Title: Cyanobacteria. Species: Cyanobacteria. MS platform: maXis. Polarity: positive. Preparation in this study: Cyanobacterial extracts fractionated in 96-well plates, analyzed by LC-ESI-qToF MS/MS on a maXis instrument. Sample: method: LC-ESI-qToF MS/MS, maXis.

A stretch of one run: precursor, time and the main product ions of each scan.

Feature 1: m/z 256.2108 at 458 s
# m/z (Th)	rel. int.
144.1405	100
240.1831	93
238.2594	81
103.0802	78
206.1109	78
241.2112	78
181.1331	75
163.1420	73
201.0738	72
53.0364	66
193.9092	64
104.0766	63
120.0910	63
181.1592	61
195.9068	58
109.1162	55
111.1189	55
240.2848	55

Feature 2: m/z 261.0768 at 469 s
# m/z (Th)	rel. int.
248.1589	100
135.1212	86
143.9948	72
172.9569	70
258.2791	68
259.2794	67
259.2491	64
243.1622	61
259.0759	61
149.9925	59
259.1144	58
187.0514	57
96.0909	55
221.1166	52
259.1957	41

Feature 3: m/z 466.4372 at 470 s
# m/z (Th)	rel. int.
463.3008	100
242.2940	88
286.3202	88
464.3119	83
270.9188	81
443.1941	81
347.2187	76
330.9099	74
381.3319	74
216.9403	72
356.9268	71
246.8783	69
389.2025	69
195.0942	67
449.2052	67
242.8953	66
109.1016	64
328.9362	64
331.2285	64
380.0234	64
399.8344	64
205.0408	62
464.7833	62
288.8512	60

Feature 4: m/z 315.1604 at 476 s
# m/z (Th)	rel. int.
313.2132	100
254.9510	48
95.0811	42
259.1946	42
253.2064	40
98.0673	38

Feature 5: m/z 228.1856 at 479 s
# m/z (Th)	rel. int.
186.9550	100
145.9330	67
210.2237	63
100.9416	55
97.1020	44
128.9476	44
204.9710	43
212.1338	41
188.9586	39
211.2305	39
146.9300	38
163.9369	37
158.9674	36
145.9547	34
128.0633	31

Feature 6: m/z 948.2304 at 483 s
# m/z (Th)	rel. int.
930.4145	100
848.3379	81
747.3187	69
886.4263	67
673.2807	63
778.2437	62
931.4016	61
932.4254	61
847.3739	55
226.9513	54
849.3794	53
905.3997	49
294.9337	47
916.4127	47
437.9896	47
913.4113	45
834.8434	44
824.8572	43
904.3792	43
748.3108	42
829.3656	41
288.9223	39
917.4059	39
269.9927	38
459.9268	37
362.9185	36
582.8738	36
854.3948	34

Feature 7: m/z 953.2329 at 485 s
# m/z (Th)	rel. int.
949.4256	100
950.4244	90
951.4243	33
948.4235	28
932.4203	8
747.3207	5
849.3350	5
850.3292	4

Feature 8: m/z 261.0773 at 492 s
# m/z (Th)	rel. int.
259.2811	100
130.0869	88
259.0766	87
258.2765	80
241.1463	61
123.1193	54
156.8843	54
257.1833	49
259.1271	49
199.0304	46
174.0946	43
129.9689	42

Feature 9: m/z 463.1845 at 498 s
# m/z (Th)	rel. int.
433.9055	100
323.0798	96
151.1133	89
377.8893	87
271.0796	85
460.1789	85
263.2731	83
461.2040	81
298.9632	79
410.0306	79
267.1783	77
313.9807	77
355.3011	77
395.2169	77
351.8548	74
437.2405	74
461.2706	62

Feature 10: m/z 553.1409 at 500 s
# m/z (Th)	rel. int.
419.1935	100
551.3445	91
384.0452	66
551.6251	59
416.8237	58
487.3909	57
226.9524	53
518.9740	51
541.9120	49
354.1837	47
155.1368	45
352.9003	44
537.4139	44
323.1367	43
551.4390	43
229.0849	42
146.9830	41
200.1182	41
132.9807	40
550.6208	34

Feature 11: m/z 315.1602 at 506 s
# m/z (Th)	rel. int.
313.2093	100
313.2343	81
313.1491	63
161.0923	40
151.1158	36
245.0777	36
245.0558	35
135.0080	34
232.8869	31
163.1599	31
276.0397	31
257.1739	27
294.1347	27
313.3252	27
145.0954	27
252.9153	27
289.9111	27

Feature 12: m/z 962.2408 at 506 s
# m/z (Th)	rel. int.
226.9492	100
944.4714	46
354.8999	41
859.6876	41
747.3386	38
900.4654	37
336.9175	36
900.4117	36
242.9277	35
934.1396	35
876.3678	34
900.6462	32
335.0062	31
673.3056	30
904.2631	30
947.5317	30
792.2711	29
941.7762	28
377.0233	28
750.3869	27
778.8070	27
173.0774	26
393.8888	26
494.9819	26
861.3787	26
306.1735	26
443.8819	26
542.2927	26

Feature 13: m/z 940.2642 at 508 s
# m/z (Th)	rel. int.
922.4562	100
575.2144	52
359.1576	49
808.3503	46
240.0412	45
708.3427	43
890.4449	40
299.1420	38
891.4378	37
923.4498	37
377.1731	35
770.2774	33
809.3543	33
504.1884	32
908.4330	32
449.2982	31
361.1578	30
738.2684	30
183.0100	29
415.2410	29
668.1515	27
158.0180	27
543.1870	27
566.9042	27
278.0866	26
281.1381	26
709.3393	26
213.1903	25

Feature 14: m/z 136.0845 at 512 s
# m/z (Th)	rel. int.
121.0907	100
106.0666	36
134.1201	15
117.9632	15
121.0239	14
99.1046	13
120.0814	13
134.0845	13
134.0997	13
117.0034	10
113.1164	10
107.0738	9
122.0872	9

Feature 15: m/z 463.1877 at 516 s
# m/z (Th)	rel. int.
461.2456	100
235.2001	60
174.1021	59
448.2770	58
459.1324	58
226.9571	53
250.1247	53
460.3528	53
123.1190	48
460.5065	48
177.0819	46
183.2035	45
461.4550	44
461.2991	42

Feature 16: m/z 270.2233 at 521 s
# m/z (Th)	rel. int.
135.0048	100
239.1455	65
251.1954	61
251.1215	59
142.1220	54
158.9630	51
247.0824	49
259.2210	48
158.1035	47
215.0896	47
193.0793	42

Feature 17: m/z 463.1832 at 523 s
# m/z (Th)	rel. int.
134.0918	100
460.7947	98
438.7614	94
273.0101	88
415.1852	88
406.1479	86
172.0138	82
325.0687	82
400.0470	78
443.8197	78
299.7281	76
282.8731	75
294.0294	75
371.9675	75
442.1569	73
242.2822	69

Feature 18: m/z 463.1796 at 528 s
# m/z (Th)	rel. int.
461.2523	100
423.2080	89
321.2341	85
210.2346	76
382.4105	75
257.9986	73
294.9380	73
276.0140	71
155.1052	69
270.9689	69
452.2826	67
325.0223	66
417.8824	66
446.3560	66
461.3582	55

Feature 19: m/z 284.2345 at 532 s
# m/z (Th)	rel. int.
247.2453	100
167.1500	71
185.1734	68
172.1733	66
282.1444	63
130.1214	61
144.0980	59
182.0294	59
158.9606	56
209.9146	56
169.1887	53
220.7595	53
265.1922	53
191.1789	51
265.2765	51
282.7062	51
282.2765	46
208.0964	45

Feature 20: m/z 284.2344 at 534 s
# m/z (Th)	rel. int.
177.8654	100
204.9852	98
244.0644	93
141.0190	89
239.1852	87
113.1319	82
282.2789	80
107.9641	79
258.8566	77
104.9949	71
144.0983	68
261.1670	66
207.1190	64
109.1023	62

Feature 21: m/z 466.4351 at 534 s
# m/z (Th)	rel. int.
463.2780	100
283.1822	66
402.2565	65
243.1202	59
265.9646	57
425.2709	57
442.1878	57
167.1066	55
464.7734	50
290.9334	49
308.2190	48
269.8570	47
353.3028	47
168.9303	45
341.2029	45
328.8698	42
463.4615	41
464.2896	34

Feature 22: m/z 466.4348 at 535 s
# m/z (Th)	rel. int.
463.2797	100
460.1688	74
463.3120	62
463.7700	59
158.9635	56
242.2863	53
327.9034	53
173.0836	50
436.1618	49
462.1559	47
295.2945	46
307.8559	45
330.2210	45

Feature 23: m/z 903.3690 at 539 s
# m/z (Th)	rel. int.
661.2995	100
575.2636	98
662.3100	69
515.2424	41
576.2668	36
487.2520	27
521.2408	24
226.9498	22
548.2690	22
607.2662	20
806.8547	18
870.5693	18
663.3088	16
628.8942	16
871.5317	15
200.9536	15
518.2567	15
329.0537	14
770.9116	14
356.9027	14
486.2042	14
492.2740	14
791.7822	14
664.3746	13
771.8456	13
391.2018	13
243.9418	12
381.3809	12

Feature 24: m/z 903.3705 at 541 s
# m/z (Th)	rel. int.
661.2985	100
575.2612	86
226.9524	37
662.3066	29
576.2700	25
515.2416	24
459.2212	21
702.8594	20
871.5347	19
516.2421	18
663.2986	17
517.2581	17
548.2713	15
454.0714	15
547.2744	13
360.8951	13
625.2990	13
660.2914	13
793.7936	13
352.1179	12
593.2980	12
660.9781	12
362.9261	11
486.2216	11
421.2462	11
269.8733	11
475.2309	10
857.9480	10

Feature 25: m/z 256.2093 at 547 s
# m/z (Th)	rel. int.
195.1286	100
108.0840	94
254.1455	94
254.2633	92
195.9105	82
215.9285	80
239.1491	78
254.1871	78
170.1792	74
239.1214	72

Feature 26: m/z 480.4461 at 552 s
# m/z (Th)	rel. int.
323.9975	100
441.2995	97
477.3177	93
197.9714	83
133.0847	75
464.5325	74
257.1557	72
306.8715	72
446.3397	72
403.3144	70
319.3007	68
350.9050	68
443.4603	68
383.2131	65
415.1699	65
443.2675	65
288.9101	63
202.9864	61
211.9726	61

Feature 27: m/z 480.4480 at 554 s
# m/z (Th)	rel. int.
477.3242	100
283.1721	91
241.1569	89
330.9120	84
343.1059	78
441.2879	76
417.3426	75
291.2355	69
242.9216	66
350.8569	66
477.5286	66
478.3384	66
242.2831	64
256.3079	64
478.5171	60

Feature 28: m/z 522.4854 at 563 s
# m/z (Th)	rel. int.
388.8510	100
520.5773	83
185.9139	69
365.1609	66
456.1562	62
129.9900	61
417.2818	61
475.2398	61
284.2314	60
165.0626	53
199.1439	53
357.9940	52
182.9007	49
450.9560	48
270.3149	45
396.1850	45
327.1938	44
214.1544	43
240.1506	43
519.8030	43
516.5323	41
455.2729	39
184.8965	32

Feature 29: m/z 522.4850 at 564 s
# m/z (Th)	rel. int.
520.5806	100
455.2808	78
520.8058	72
173.1644	71
519.3309	70
252.8786	69
262.9290	66
270.3214	65
410.8753	64
382.8357	58
503.3100	58
519.8101	57
437.3592	55
155.1105	54
271.3169	53
388.8555	53
492.3093	53
301.2089	52
115.1084	51
285.9617	51
519.1178	49
226.9421	48
520.3926	48
258.8921	46
380.4293	45
386.3246	45
485.7830	45
519.4987	45

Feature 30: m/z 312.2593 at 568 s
# m/z (Th)	rel. int.
310.3080	100
226.9526	69
144.1077	63
310.1607	54
190.8409	50
235.0491	47
196.9620	45
310.2172	43
189.1265	42
175.0315	39
155.1030	35
163.1454	35
175.9594	33
243.9399	29

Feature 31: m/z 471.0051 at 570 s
# m/z (Th)	rel. int.
172.1144	100
116.0518	46
469.2879	27
286.0363	19
265.9612	17
469.4003	14
336.9226	12
288.0333	11
268.0252	11
468.5392	10
203.9691	9
286.0726	9
128.0392	8
171.9986	8
210.0792	8
217.0851	8
393.2944	8
469.2080	8
218.0685	7
395.2227	7
305.1276	7
142.1341	7
158.9608	6
314.2960	6
173.1201	6
184.8840	6
387.1501	6
405.1230	6

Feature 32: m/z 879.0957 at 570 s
# m/z (Th)	rel. int.
471.1049	100
473.1035	56
472.1071	28
172.1144	16
474.1046	11
475.0978	8
116.0519	5

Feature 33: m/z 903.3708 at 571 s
# m/z (Th)	rel. int.
661.3020	100
575.2651	61
226.9505	37
662.3072	35
576.2701	32
577.2625	16
547.2726	16
480.5490	14
663.3007	13
473.2243	13
872.5122	11
355.0630	11
626.2921	11
515.2463	11
186.1066	11
492.5746	11
487.2440	10
822.2523	10
501.9066	10
448.2301	10
807.9916	10
646.3663	9
432.1644	9
462.2441	9
606.2797	9
459.2214	9
702.8567	9
495.5692	9

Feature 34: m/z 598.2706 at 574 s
# m/z (Th)	rel. int.
226.9502	100
596.3806	64
595.3762	60
257.1778	44
595.9041	41
173.1145	40
506.1943	40
411.1931	38
596.2931	37
217.1082	36
307.1815	36
378.2967	36
416.2609	35
263.8554	34
185.1273	33
556.3094	33
588.0183	33
529.3411	33
311.3144	32
531.2291	32
594.4927	32
507.9689	30
257.9698	29
276.1529	29
380.2888	29
465.8497	29
373.9741	28
377.2291	28

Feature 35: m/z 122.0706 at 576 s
# m/z (Th)	rel. int.
107.0736	100
120.0806	28
108.0777	19
106.0638	17
110.0145	16
62.0809	15

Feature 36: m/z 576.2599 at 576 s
# m/z (Th)	rel. int.
574.4085	100
177.1148	68
177.1598	57
247.2110	56
111.1172	52
441.2962	49
565.8978	48
303.1388	47
573.4949	46
232.1322	45
543.3998	45
208.1284	44
566.3856	44
238.9028	43
261.1859	42
266.2206	42
411.8394	42
573.8950	42
226.9531	41
440.0680	40
482.3803	40
483.2723	40
261.2534	39
296.0775	39
420.1355	39
133.0892	38
573.4361	33
573.3957	29

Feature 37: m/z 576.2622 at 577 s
# m/z (Th)	rel. int.
574.4012	100
573.9044	84
573.4496	69
565.8838	61
565.3854	47
291.3099	45
144.0838	45
336.2762	39
441.3089	39
370.0786	38
284.2913	37
97.0986	36
541.3460	35
473.0941	34
556.8405	34
123.1177	33
257.0983	33
219.0539	32
487.3759	32
226.9457	31
252.8783	31
306.8903	31
439.2461	31
572.9974	31
233.9824	31
438.2541	30
356.1996	29
535.2552	29

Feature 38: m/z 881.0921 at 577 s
# m/z (Th)	rel. int.
471.1045	100
473.1024	64
472.1031	31
226.9541	26
474.1025	24
172.1144	17
475.0990	17
430.3909	9
362.9391	8
475.1567	8
364.1647	7
397.1595	7
697.5024	7
815.5241	7
173.1174	7
337.8436	7
426.8970	7
741.8990	7
245.0101	7
263.0998	6
399.1131	6
265.9610	6
392.3003	6
286.0304	6
522.8146	6
162.0136	6
326.0569	6
374.8755	6

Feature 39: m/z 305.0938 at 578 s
# m/z (Th)	rel. int.
132.9975	100
270.2753	98
175.9488	95
189.0936	95
249.8778	91
204.0827	88
241.1504	84
302.1289	84
303.1861	67
303.1055	63

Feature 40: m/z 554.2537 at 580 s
# m/z (Th)	rel. int.
551.3594	100
552.3938	53
543.8914	45
488.8758	44
232.1356	43
299.1953	41
493.5598	36
330.2281	34
550.6268	34
210.1169	33
243.1698	33
551.6415	33
334.0252	32
353.2130	32
552.3561	31
167.1786	31
519.3083	30
199.0932	27
499.3907	27
551.4733	27
218.1098	27
310.3398	27
551.8846	27
152.0746	26
539.9993	26
146.9985	25
518.3474	25
534.8692	25

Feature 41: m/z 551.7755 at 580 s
# m/z (Th)	rel. int.
549.4808	100
543.8864	95
521.8874	75
276.1569	74
158.9634	70
210.1082	69
481.2732	68
549.6019	68
340.3616	66
337.1311	64
541.4061	64
254.1460	63
465.2454	63
523.1065	63
424.8975	60
534.5471	60
544.3782	60
471.7581	57
272.6954	56
166.1253	55
347.0318	54
379.2193	54
542.9027	54
309.2400	53
417.2328	53
494.2099	53
309.1910	51
506.5045	51

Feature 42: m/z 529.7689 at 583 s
# m/z (Th)	rel. int.
527.3933	100
254.1523	60
521.8683	57
521.3798	52
493.7895	49
377.1758	45
520.3971	45
210.1139	44
395.7254	44
177.1150	43
292.8917	42
375.2034	42
395.2149	42
433.9075	41
526.2560	41
291.2184	40
402.2284	40
461.1592	40
477.3328	40
521.4236	39
210.9917	38
522.6057	38
456.3173	37
507.3152	37
166.0893	36
293.2017	36
176.9799	35
226.9492	35

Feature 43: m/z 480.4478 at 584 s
# m/z (Th)	rel. int.
242.2833	100
256.2975	71
342.2844	60
132.0812	55
293.2461	55
181.0832	50
311.3152	44
125.1354	40
286.2815	40
349.2188	39
284.3271	38
478.4989	38
473.9868	37
478.3988	37
413.8860	36
478.1690	36
465.8250	34
112.1224	33
158.9584	33
445.2730	33
438.2171	33
241.2280	31
257.3035	31
371.1517	31
477.7525	31
418.2456	30
441.2989	30
460.2923	30

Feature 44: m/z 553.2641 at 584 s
# m/z (Th)	rel. int.
551.3507	100
551.6263	53
550.6226	41
550.4903	31
272.6954	27
313.3303	26
226.9529	26
383.9385	26
338.3819	24
485.3708	23
543.3665	23
520.3225	22
543.4036	22
544.4014	22
551.4827	22
305.1730	21
214.1544	20
232.1295	20
372.2375	18
465.2797	17
186.1201	17
295.1918	17
489.4788	17
509.4154	16
313.2775	15
535.5690	15
483.2955	15

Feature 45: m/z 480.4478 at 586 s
# m/z (Th)	rel. int.
209.9724	100
477.3454	97
441.2748	90
242.2805	88
256.2954	83
411.1129	82
329.2483	80
372.1640	80
97.0613	77
293.8969	75
158.9682	73
257.3057	72
315.1431	72
241.0762	68
129.9853	67
397.1277	65
432.9543	65
388.3607	62
430.4403	62
134.0875	60
331.1721	60
474.8964	58
478.2839	55

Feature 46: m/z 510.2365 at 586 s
# m/z (Th)	rel. int.
508.5789	100
507.3335	32
508.3690	22
471.1019	21
508.3331	16
481.1661	15
493.5697	14
320.6819	14
499.3633	14
358.2833	12
358.7694	12
473.1036	12
500.3020	12
385.2727	12
188.1015	11
507.8681	11
156.1854	11
373.7243	10
380.2813	10
482.2667	10
439.2252	10
488.8047	10
258.1044	9
471.1871	9
451.2130	9
469.8015	9
507.8259	9
466.1809	9

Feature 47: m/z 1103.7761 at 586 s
# m/z (Th)	rel. int.
563.4990	100
564.5032	46
226.9502	11
565.5051	7

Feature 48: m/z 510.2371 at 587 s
# m/z (Th)	rel. int.
508.5795	100
508.3250	48
508.3589	21
471.1065	18
442.8654	17
331.1721	17
500.3755	16
210.1108	15
507.3099	14
499.3506	14
508.2610	14
161.1156	13
507.3254	13
166.0857	13
167.0935	12
373.7133	12
254.2789	12
373.2118	12
382.2943	12
353.0704	12
507.8688	12
337.2586	12
338.1911	11
472.1077	11
306.9034	11
441.1625	11
507.7941	11
499.8481	10

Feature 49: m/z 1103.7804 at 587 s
# m/z (Th)	rel. int.
563.4996	100
564.5026	29
565.5068	12

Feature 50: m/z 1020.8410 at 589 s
# m/z (Th)	rel. int.
480.5474	100
481.5531	31
953.6884	11
476.2638	10
563.5054	10
543.1152	9
480.8610	9
226.9493	9
227.9642	8
483.5485	8
484.3233	8
918.3607	8
858.6999	8
268.9619	8
336.9300	8
158.9633	8
581.7195	8
480.8042	7
609.2964	7
687.4536	7
764.2621	7
141.1584	7
296.2079	7
906.8243	7
442.8154	7
482.5272	7
503.4589	7
745.7802	7

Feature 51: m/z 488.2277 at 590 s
# m/z (Th)	rel. int.
485.7848	100
485.3046	96
455.4686	88
485.8264	83
351.7182	82
117.0686	69
270.9825	65
287.1564	65
359.1654	65
424.1857	65
478.3443	64
232.1263	63
210.1109	61
471.7879	61
158.9708	56
205.1103	53
329.8300	53
385.3588	53
172.1160	52
264.2018	52
477.8370	52
486.5136	51
347.1241	48
486.2827	47
485.2370	38
485.3809	33
486.3482	31
